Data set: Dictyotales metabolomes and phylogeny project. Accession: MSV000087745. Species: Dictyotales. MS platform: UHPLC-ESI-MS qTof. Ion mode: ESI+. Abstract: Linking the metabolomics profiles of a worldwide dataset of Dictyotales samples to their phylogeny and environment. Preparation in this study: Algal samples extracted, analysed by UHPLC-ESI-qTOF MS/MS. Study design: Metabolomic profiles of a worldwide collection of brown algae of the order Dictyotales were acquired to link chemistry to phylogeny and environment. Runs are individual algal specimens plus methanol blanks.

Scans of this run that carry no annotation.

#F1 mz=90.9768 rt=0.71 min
'77.0080' '100', '58.9961' '22', '82.0145' '17', '49.9880' '16', '83.0156' '16', '62.9475' '13'

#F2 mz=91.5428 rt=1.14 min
'55.9355' '100', '82.0154' '76', '56.9342' '62', '71.9282' '51', '72.9388' '38', '57.9356' '24', '71.0294' '22'

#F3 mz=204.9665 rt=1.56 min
'127.0383' '100', '169.0522' '32', '147.0845' '24', '125.9650' '20', '149.0644' '19', '100.0287' '13', '67.0160' '11', '148.9774' '10', '151.0759' '9', '99.0430' '9', '128.0416' '9', '137.0192' '8', '148.9703' '8', '200.2465' '8', '108.9568' '7', '130.9698' '7', '146.9647' '7', '90.9475' '6'

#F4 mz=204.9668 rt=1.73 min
'127.0390' '100', '169.0528' '32', '125.9602' '14', '125.9664' '12', '101.0611' '11', '187.0691' '11', '91.0526' '10', '97.0070' '10', '187.0613' '9', '126.9376' '9', '148.9771' '8', '139.9817' '8', '128.0436' '8', '102.0941' '7', '155.0416' '7', '141.0899' '7', '200.9964' '6', '172.0746' '6'

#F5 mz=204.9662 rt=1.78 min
'127.0382' '100', '169.0564' '26', '169.0469' '19', '130.9677' '11', '125.9605' '10', '128.0443' '10', '139.9801' '9', '67.0206' '8', '187.0608' '7', '147.1140' '7', '147.9416' '7', '121.0364' '6', '133.0314' '6', '142.9890' '6', '147.0513' '6', '56.0507' '6', '146.9624' '6', '146.9695' '6'

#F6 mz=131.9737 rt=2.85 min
'97.0093' '100', '108.9613' '29', '126.9237' '28', '100.0965' '26', '99.0052' '20', '90.9053' '20', '86.0982' '19', '89.9372' '19', '123.0121' '17', '44.9917' '17', '88.0782' '17', '125.9568' '16', '90.9394' '14', '120.0212' '14', '84.0824' '13', '98.0974' '12', '128.9260' '11', '84.0425' '11'

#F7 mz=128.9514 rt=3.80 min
'97.0083' '100', '88.0741' '31', '71.9286' '27', '125.9589' '24', '123.9469' '22', '78.9967' '21', '123.0234' '21', '106.9818' '17', '55.9338' '17', '111.0232' '17', '85.9669' '16', '70.0620' '15', '83.0678' '15', '123.0117' '14', '84.0666' '14', '118.0340' '14', '82.0645' '13', '110.0575' '13'

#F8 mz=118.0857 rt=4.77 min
'118.0894' '100', '97.0062' '29', '58.0635' '27', '115.0063' '25', '67.9364' '22', '81.9372' '19', '108.1160' '16', '108.9557' '15', '59.0722' '15', '75.9446' '12', '96.9934' '9', '91.0545' '9', '99.9482' '9', '90.9449' '8', '60.0455' '7', '92.9866' '6', '97.0183' '6', '61.0472' '6'

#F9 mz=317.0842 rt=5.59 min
'211.0203' '100', '285.0583' '41', '317.0886' '20', '169.0116' '18', '141.0161' '15', '212.0220' '9', '167.0342' '9', '168.0363' '8', '284.1573' '8', '232.0264' '8', '189.0646' '8', '225.0308' '7', '227.0459' '7', '203.0338' '6', '253.0367' '6', '274.9198' '6', '173.0624' '6', '299.1782' '6'

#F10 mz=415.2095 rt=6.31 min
'219.0999' '100', '237.1092' '21', '220.1024' '16', '221.1090' '7'

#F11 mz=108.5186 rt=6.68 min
'87.0043' '100', '96.0095' '48', '90.9487' '44', '55.9332' '23', '99.9493' '18', '71.9319' '14', '86.0061' '8', '72.9384' '7', '57.9360' '6', '77.9982' '5', '94.0119' '5', '56.9657' '5', '54.0347' '5', '93.0572' '5', '45.0344' '4', '73.0251' '4', '86.9342' '4'

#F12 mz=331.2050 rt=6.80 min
'329.2062' '100', '329.1902' '84', '231.9806' '74', '107.0841' '61', '258.1902' '54', '109.1006' '52', '142.0814' '52', '143.0865' '52', '183.1167' '52', '141.0697' '49', '197.1357' '49', '217.1575' '49', '167.0059' '47', '55.0540' '45', '159.0685' '44', '221.1285' '44', '297.1817' '44', '277.1701' '41'

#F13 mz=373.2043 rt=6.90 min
'373.1997' '100', '200.9049' '24', '247.0966' '18', '257.0280' '17', '95.0854' '14', '161.0931' '13', '91.0409' '12', '147.1173' '12', '215.1085' '12', '295.1063' '12', '371.1855' '12', '299.1136' '11', '173.1270' '11', '189.0996' '11', '312.2014' '11', '93.0669' '10', '175.1160' '10', '269.1430' '10'

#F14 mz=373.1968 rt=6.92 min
'117.9635' '100', '317.1748' '98', '272.1752' '90', '371.1794' '90', '293.1380' '86', '292.1145' '79', '264.8902' '78', '158.0779' '76', '159.1124' '75', '107.0843' '73', '371.1515' '73', '312.1916' '71', '117.9954' '70', '297.0614' '70', '95.0857' '67', '318.2215' '65', '140.1182' '63', '297.1320' '63'

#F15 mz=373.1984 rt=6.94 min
'373.1958' '100', '109.1035' '12', '121.0949' '11', '371.1970' '11', '135.1211' '11', '239.1125' '11', '286.0847' '11', '159.1102' '10', '143.0848' '10', '145.1006' '10', '331.1310' '10', '105.0704' '9', '165.0939' '9', '223.1506' '9', '360.1717' '9', '127.1125' '9', '167.1054' '9', '247.0846' '8'

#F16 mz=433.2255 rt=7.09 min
'433.2205' '100', '373.1953' '50', '374.2341' '14', '187.1101' '13', '374.1978' '13', '144.1062' '12', '170.1002' '11', '431.1511' '11', '153.9859' '10', '375.2191' '9', '431.2024' '8', '179.0013' '8', '215.0761' '8', '243.0712' '8', '324.1634' '8', '338.2215' '8', '110.1089' '7', '360.2033' '7'

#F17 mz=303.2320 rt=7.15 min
'145.1037' '100', '133.0999' '95', '147.1167' '95', '157.1058' '91', '105.0692' '89', '131.0871' '81', '107.0847' '71', '119.0876' '71', '159.1213' '66', '303.2285' '63', '129.0700' '62', '163.1136' '59', '149.1021' '57', '165.1288' '57', '93.0722' '53', '183.1172' '51', '287.2351' '51', '143.0839' '50'

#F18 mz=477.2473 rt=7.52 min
'477.2423' '100', '357.2054' '81', '417.2246' '61', '417.2437' '58', '357.2208' '52', '358.2122' '20', '418.2283' '17', '418.2468' '12', '144.1071' '12', '458.3491' '12', '409.1691' '11', '358.2289' '10', '235.1243' '10', '359.2174' '9', '145.0992' '9', '356.0986' '9', '475.2297' '8', '125.0952' '8'

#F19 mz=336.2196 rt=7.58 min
'109.1010' '100', '145.1012' '92', '171.1178' '92', '119.0838' '81', '105.0697' '78', '143.0843' '75', '107.0859' '74', '197.1316' '71', '93.0696' '67', '199.1495' '66', '131.0853' '65', '161.0942' '65', '155.0841' '63', '173.1336' '60', '169.1001' '59', '91.0541' '56', '133.1002' '55', '175.1118' '54'

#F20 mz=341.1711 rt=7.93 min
'119.0841' '100', '109.1019' '87', '339.1703' '84', '95.0845' '82', '147.1177' '77', '145.1021' '74', '127.1127' '73', '81.0705' '63', '339.1812' '63', '107.0851' '60', '159.1174' '56', '105.0707' '50', '272.1050' '48', '159.1230' '48', '129.0544' '47', '121.1023' '45', '339.2672' '45', '160.1153' '43'

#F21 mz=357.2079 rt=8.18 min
'357.2031' '100', '121.1007' '36', '355.1920' '35', '145.1017' '28', '157.1011' '28', '159.1162' '28', '107.0865' '24', '119.0841' '23', '91.0549' '22', '169.1023' '22', '105.0692' '21', '131.0866' '20', '197.1326' '18', '81.0695' '17', '135.1154' '16', '165.1370' '16', '173.1322' '16', '93.0691' '16'

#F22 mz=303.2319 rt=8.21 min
'105.0693' '100', '109.1008' '89', '107.0852' '87', '145.1012' '84', '303.2353' '80', '131.0857' '67', '119.0854' '58', '91.0537' '55', '199.1470' '55', '95.0861' '43', '147.1174' '41', '133.1015' '39', '121.1016' '38', '185.1335' '36', '159.1154' '35', '199.1112' '34', '135.1165' '33', '201.1597' '33'

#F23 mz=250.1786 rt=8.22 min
'109.1003' '100', '117.0709' '91', '95.0832' '89', '194.1142' '76', '214.1764' '75', '105.0694' '73', '81.0708' '67', '96.9438' '65', '116.0572' '62', '113.1033' '60', '185.9860' '60', '103.0528' '57', '152.0284' '57', '109.0658' '54', '131.0853' '52', '129.0718' '48', '143.0900' '48', '209.0685' '44'

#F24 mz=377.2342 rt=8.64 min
'227.1421' '100', '297.1866' '68', '315.1999' '67', '195.1186' '54', '93.0709' '53', '229.1219' '52', '173.0975' '51', '185.1335' '51', '183.1183' '49', '131.0844' '48', '213.1252' '47', '105.0693' '47', '201.1268' '43', '281.1878' '43', '119.0853' '43', '137.0965' '41', '299.2025' '39', '155.0846' '37'

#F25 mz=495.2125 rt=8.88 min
'495.2132' '100', '435.1934' '50', '339.1916' '38', '399.2141' '32', '375.1694' '19', '437.1869' '14', '436.1929' '10', '340.1991' '7', '400.2182' '7', '377.1669' '4', '376.1786' '4', '125.0949' '2', '125.1037' '2', '107.0841' '2'

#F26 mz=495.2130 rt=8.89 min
'495.2129' '100', '435.1905' '54', '339.1949' '30', '399.2109' '30', '399.2222' '24', '437.1863' '14', '436.2012' '12', '375.1694' '10', '340.1960' '6', '400.2266' '6', '377.1725' '5', '376.1813' '4', '438.1916' '3'

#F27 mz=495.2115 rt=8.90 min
'495.2132' '100', '435.1900' '47', '399.2150' '30', '339.1926' '30', '375.1691' '16', '437.1914' '15', '436.1962' '12', '436.2136' '9', '400.2182' '7', '340.1964' '5', '377.1696' '4', '376.1734' '4', '125.0999' '3', '195.1148' '3', '435.1599' '3', '107.0862' '2', '438.1960' '2'

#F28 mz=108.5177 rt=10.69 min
'87.0053' '100', '97.0095' '96', '96.0090' '80', '90.9467' '75', '106.0148' '49', '92.9474' '46', '91.0552' '45', '58.0051' '39', '106.0632' '36', '105.0774' '34', '57.9373' '33', '81.0686' '29', '61.9257' '25', '99.9477' '24', '98.0067' '20', '55.9344' '19', '99.9436' '16', '98.0158' '14'

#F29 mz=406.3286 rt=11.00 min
'406.3272' '100', '360.3239' '50', '361.3257' '14'

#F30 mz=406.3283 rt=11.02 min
'406.3280' '100', '360.3253' '63', '361.3275' '13', '361.3482' '6'

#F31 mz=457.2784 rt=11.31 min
'91.0559' '100', '67.0530' '93', '155.0083' '80', '276.0190' '75', '125.1012' '67', '101.0625' '60', '177.0151' '60', '95.0843' '58', '166.0554' '58', '109.0988' '53', '150.1392' '53', '145.1006' '45', '159.1128' '45', '270.1520' '45', '282.2279' '45', '422.2954' '45', '140.1434' '43', '181.1226' '43'

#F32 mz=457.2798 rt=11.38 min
'457.2779' '100', '267.1756' '10', '161.0994' '9', '261.1355' '9', '129.0492' '8', '369.2301' '7', '128.1127' '7', '154.0544' '7', '93.0689' '6', '269.2284' '6', '359.2711' '6', '123.0796' '6', '141.0573' '6', '260.0433' '6', '287.0976' '5', '85.1001' '4', '155.0837' '4', '241.1936' '4'

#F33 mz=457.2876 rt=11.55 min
'75.0665' '100', '257.0463' '97', '214.1653' '89', '149.0978' '74', '383.2374' '69', '127.0901' '54', '173.0299' '51', '291.9538' '51', '455.2723' '51', '109.1043' '49', '143.0936' '49', '452.8782' '49', '143.0711' '46', '173.9460' '43', '338.8962' '43', '161.0978' '40', '313.1710' '37', '82.0735' '34'

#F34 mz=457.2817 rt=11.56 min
'457.2791' '100', '320.3146' '8', '229.1723' '8', '338.3378' '7', '83.0847' '7', '163.1156' '7', '93.0714' '6', '205.0792' '6', '227.2073' '6', '334.1600' '6', '319.3010' '6', '98.1035' '5', '441.3751' '5', '322.2053' '5', '165.0564' '4', '110.1063' '4', '441.4191' '4', '182.0860' '3'

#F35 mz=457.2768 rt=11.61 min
'457.2834' '100', '109.1039' '13', '423.1972' '11', '107.0907' '10', '93.0709' '8', '119.0519' '7', '429.1688' '6', '198.1174' '5', '287.0814' '5', '131.0641' '4', '335.1226' '4', '364.8463' '4', '360.1649' '4', '133.0991' '3', '199.1111' '3', '454.8126' '3', '162.1117' '3', '275.1680' '3'

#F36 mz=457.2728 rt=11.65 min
'410.6960' '100', '157.1516' '74', '193.0440' '57', '269.2350' '54', '250.2285' '51', '249.1091' '43', '151.0668' '38', '167.1096' '38', '440.2719' '34', '156.1459' '29', '174.1431' '28', '105.0679' '25', '83.0865' '23', '159.1135' '23', '239.1041' '23', '313.1701' '22', '119.0125' '20', '250.1262' '20'

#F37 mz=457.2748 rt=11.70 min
'457.2751' '100', '107.0711' '7', '149.1350' '7', '261.1401' '5', '145.0510' '5', '244.7278' '5', '455.3803' '5', '111.0484' '4', '239.1320' '4', '439.3463' '4', '455.3466' '3', '73.0265' '3', '155.0711' '3', '375.1633' '3', '193.1084' '3', '263.8338' '3', '317.2238' '3', '149.0574' '2'

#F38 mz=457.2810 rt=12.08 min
'457.2799' '100', '236.0054' '6', '425.7607' '4', '89.0600' '4', '182.1147' '3', '239.1658' '2', '313.1630' '2', '213.1979' '2', '187.1484' '2', '127.0913' '2', '399.2073' '1', '106.0756' '1', '109.0988' '1', '151.0962' '1', '179.0680' '1', '221.1208' '1', '429.3383' '1', '454.3937' '1'

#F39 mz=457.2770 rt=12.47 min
'313.1619' '100', '185.1116' '93', '355.2047' '67', '262.1240' '55', '89.0585' '52', '369.2245' '48', '438.2224' '45', '428.3713' '31', '213.0946' '26', '275.1862' '26', '399.2672' '26', '253.1595' '21'

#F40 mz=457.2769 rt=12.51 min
'457.2836' '100', '313.1681' '4', '308.1063' '3', '394.2181' '3', '424.5084' '3', '59.0203' '3', '228.8378' '2', '385.2382' '2', '120.0836' '2', '240.1500' '1', '240.2050' '1', '131.0838' '1', '89.0575' '1', '303.0713' '1', '234.1260' '1', '329.0477' '1', '452.3333' '1'

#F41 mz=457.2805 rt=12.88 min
'457.2817' '100', '443.1549' '7', '71.0888' '5', '313.1662' '5', '304.7931' '4', '398.0362' '4', '422.5090' '3', '322.3382' '2', '307.0979' '1', '453.7012' '1', '135.0825' '1', '328.2210' '1', '89.0613' '1', '166.1399' '1', '320.8877' '1', '392.4720' '1', '403.3065' '1', '423.1092' '1'

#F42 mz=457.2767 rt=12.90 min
'457.2775' '100', '70.0711' '2', '322.3172' '2', '148.8457' '2', '312.8674' '2', '369.2414' '1', '101.0603' '1', '314.1597' '1', '395.1998' '1', '405.0707' '1', '313.1622' '1', '397.1165' '1', '449.1936' '1', '455.2913' '1'

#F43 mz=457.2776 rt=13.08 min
'457.2761' '100', '314.1872' '6', '451.4525' '4', '218.1115' '3', '89.0588' '3', '339.1992' '3', '314.1635' '2', '121.1105' '2', '454.0993' '1', '145.1223' '1', '314.3147' '1', '256.1618' '1', '319.1999' '1'

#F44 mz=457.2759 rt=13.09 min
'457.2787' '100', '313.1678' '5', '313.1575' '2', '455.2989' '2', '398.1754' '2', '455.3700' '1', '239.0761' '1', '366.2174' '1'

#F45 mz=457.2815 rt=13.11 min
'457.2823' '100', '301.7630' '4', '400.9265' '3', '313.1550' '2', '454.5126' '2', '152.1479' '2', '355.1227' '2', '303.0522' '2', '303.6866' '2', '360.1532' '2'

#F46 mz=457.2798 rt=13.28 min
'457.2847' '100', '457.2745' '89', '72.0592' '6', '357.9475' '4', '313.1564' '4', '262.3166' '3', '451.2606' '3', '313.1801' '3', '439.8383' '2', '105.8512' '2', '156.1560' '2'

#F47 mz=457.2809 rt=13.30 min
'457.2744' '100', '373.7510' '9', '417.0694' '8', '176.9018' '4', '206.2054' '4', '332.1988' '4', '170.0538' '3', '196.1539' '3'

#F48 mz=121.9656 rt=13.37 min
'79.0573' '100', '107.0759' '84', '62.9274' '63', '96.0461' '46', '92.0482' '21', '67.0573' '19', '51.0239' '18', '80.0587' '18', '94.0637' '18', '121.9639' '18', '52.9944' '16', '80.0474' '16', '55.0526' '15', '98.9498' '15', '55.0468' '13', '94.0729' '13', '95.0598' '13', '110.8958' '13'

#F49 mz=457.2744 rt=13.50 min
'314.6924' '100', '431.8467' '82', '424.2212' '64', '449.4998' '49', '313.1580' '22', '66.9384' '20', '89.0568' '20', '147.8975' '20', '301.9328' '20', '338.3837' '20'

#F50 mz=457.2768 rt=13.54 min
'457.2807' '100', '313.1579' '12', '296.8175' '7', '368.7920' '4', '192.1130' '3', '134.0890' '3', '426.9542' '3'

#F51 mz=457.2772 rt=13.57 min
'457.2749' '100', '313.1736' '7', '106.9212' '4', '448.6833' '3', '147.8679' '3', '256.0878' '3', '99.0763' '2', '401.9583' '2'

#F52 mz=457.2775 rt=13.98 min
'457.2811' '100', '313.1846' '11', '392.8072' '10', '444.9017' '9', '268.0217' '8', '342.2516' '3', '158.1071' '3', '209.1805' '3', '109.9160' '2', '118.1371' '2', '224.0826' '2', '411.7139' '2'

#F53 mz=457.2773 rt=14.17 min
'314.1802' '100', '455.6651' '45', '265.9547' '20', '130.0006' '15', '313.1620' '15', '249.0376' '13', '300.7419' '13', '455.5275' '13'

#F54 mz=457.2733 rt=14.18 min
'313.1764' '100', '145.1195' '56', '191.1308' '50', '429.5206' '50'

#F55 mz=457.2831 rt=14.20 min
'457.2768' '100', '244.2128' '8', '213.0843' '5', '447.2921' '5', '163.0341' '4', '99.8623' '4', '90.0686' '3', '170.7988' '3', '230.0627' '3', '250.7698' '3'

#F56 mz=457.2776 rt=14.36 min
'457.2796' '100', '399.2215' '6', '435.9587' '4', '424.2014' '3'

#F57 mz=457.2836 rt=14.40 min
'457.2824' '100', '313.1730' '7', '313.1505' '5', '380.7668' '4', '163.1346' '3'

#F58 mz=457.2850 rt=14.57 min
'457.2835' '100', '369.2162' '11', '455.1521' '6', '156.0746' '4', '246.1956' '4', '179.9326' '3', '50.9460' '2'

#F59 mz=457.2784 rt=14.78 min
'457.2776' '100', '265.2519' '6', '329.7990' '5', '252.2472' '3', '121.9217' '3', '202.9273' '3', '172.1422' '3', '333.2429' '3', '328.2410' '2', '455.2930' '2', '410.6984' '2', '411.1440' '2', '416.8615' '2', '420.4044' '2', '429.4686' '2', '430.4973' '2', '431.4228' '2', '441.4154' '2'

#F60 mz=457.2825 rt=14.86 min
'457.2888' '100', '155.0785' '9', '375.0957' '3', '50.9661' '3', '371.0052' '3'

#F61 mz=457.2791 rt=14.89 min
'457.2821' '100', '305.2088' '9', '424.2828' '7', '313.1596' '7', '313.1790' '5', '342.0934' '5', '424.4604' '3', '89.0450' '3', '314.1602' '3', '136.1694' '2', '303.0960' '2'

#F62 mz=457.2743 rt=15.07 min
'455.3101' '100', '385.2619' '55', '412.3672' '52', '313.1691' '48', '89.0583' '29', '268.7900' '29', '422.3798' '29'

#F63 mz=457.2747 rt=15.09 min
'369.9610' '100', '397.7981' '100', '116.0441' '88', '405.3867' '88', '89.0615' '72', '233.0439' '36', '322.7747' '36', '367.9199' '36'

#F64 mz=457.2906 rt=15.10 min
'314.8595' '100', '369.2460' '100', '145.1212' '88', '57.0695' '53', '154.1303' '53', '313.1537' '53', '426.3381' '53', '47.9188' '47'

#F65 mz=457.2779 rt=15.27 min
'457.2774' '100', '327.7165' '2'

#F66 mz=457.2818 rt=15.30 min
'457.2776' '100', '303.9677' '14', '313.1655' '9', '89.0583' '4', '313.1866' '3', '186.1158' '2', '414.4004' '2'

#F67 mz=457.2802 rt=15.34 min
'457.2807' '100', '353.2268' '14', '382.3343' '14', '376.1344' '8', '163.1385' '4', '287.2747' '4', '376.7973' '4', '237.7720' '3', '295.0910' '3', '320.9665' '3', '387.7220' '3', '400.9770' '3', '406.0699' '3'

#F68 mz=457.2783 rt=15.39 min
'457.2774' '100', '313.1637' '4', '46.9791' '3'

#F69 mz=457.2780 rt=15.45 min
'457.2754' '100', '391.1032' '3', '81.8703' '3', '296.8116' '2', '313.1717' '2', '455.5358' '2', '214.1031' '2', '285.7744' '2', '315.8236' '2', '414.4388' '2', '415.3373' '2', '421.9670' '2', '424.3438' '2', '427.7006' '2', '428.0059' '2', '441.0560' '2', '450.3290' '2', '454.3790' '2'

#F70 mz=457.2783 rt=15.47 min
'457.2752' '100', '313.1599' '15', '256.1783' '8', '162.9782' '5', '441.1069' '5', '313.0829' '4', '376.1407' '4'

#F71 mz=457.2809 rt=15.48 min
'457.2766' '100', '301.7317' '11', '455.4966' '6', '364.7221' '6', '369.2253' '5', '455.5216' '4', '313.1690' '3', '313.1552' '2'

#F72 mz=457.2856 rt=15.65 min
'137.1308' '100', '89.0554' '72', '313.1670' '68', '322.1461' '36', '48.9468' '32'

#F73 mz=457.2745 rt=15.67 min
'457.2748' '100', '313.9349' '6', '285.1459' '5', '313.1649' '3', '401.0430' '3', '83.0993' '3', '195.1439' '3'

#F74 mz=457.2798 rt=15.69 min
'457.2733' '100', '317.2178' '10', '265.9608' '3', '313.1662' '2', '255.1355' '2', '123.0718' '2', '313.1522' '2', '314.1673' '2', '120.9382' '2', '442.5012' '2', '443.8496' '2', '454.8242' '2'
